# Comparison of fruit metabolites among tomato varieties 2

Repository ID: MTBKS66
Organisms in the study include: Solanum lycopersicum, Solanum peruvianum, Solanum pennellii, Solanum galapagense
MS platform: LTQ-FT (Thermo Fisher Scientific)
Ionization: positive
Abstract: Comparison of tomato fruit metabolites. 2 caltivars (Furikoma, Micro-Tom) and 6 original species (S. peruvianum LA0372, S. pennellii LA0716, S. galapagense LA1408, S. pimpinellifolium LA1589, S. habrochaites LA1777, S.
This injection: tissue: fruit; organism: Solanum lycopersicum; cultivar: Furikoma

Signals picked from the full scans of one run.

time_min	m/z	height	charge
14.15	609.239	6.6e3	-
14.21	610.210	1.3e4	-
14.21	380.026	5.7e3	-
14.24	819.413	9.1e3	-
14.24	380.022	8.7e3	-
14.27	810.370	2.7e4	2
14.29	610.293	1.7e4	-
14.32	142.097	2.6e4	-
14.32	610.258	9.9e3	-
14.35	249.206	2.5e4	-
14.35	376.028	2.1e4	-
14.38	378.038	2.2e4	-
14.38	381.035	2.1e4	-
14.44	810.900	2.6e4	-
14.44	142.098	2.0e4	-
14.44	553.260	8.5e3	-
14.47	249.206	3.0e4	-
14.47	391.284	1.3e4	-
14.47	249.208	4.6e3	-
14.50	236.184	3.5e4	-
14.50	266.232	2.3e4	-
14.50	541.281	2.0e4	-
14.50	609.239	7.6e3	-
14.50	1101.654	7.6e3	-
14.50	540.936	7.0e3	-
14.50	609.309	6.5e3	-
14.50	811.873	4.4e3	-
14.54	811.918	3.4e4	-
14.54	1119.723	1.7e4	-
14.54	551.853	8.1e3	-
14.54	540.620	6.3e3	-
14.57	609.260	3.0e4	-
14.57	625.275	7.0e3	-
14.57	610.304	6.3e3	-
14.60	199.029	1.1e4	-
14.60	834.907	6.9e3	-
14.63	142.098	2.3e4	-
14.63	470.357	8.3e3	-
14.67	1139.648	6.8e3	-
14.67	377.036	3.6e3	-
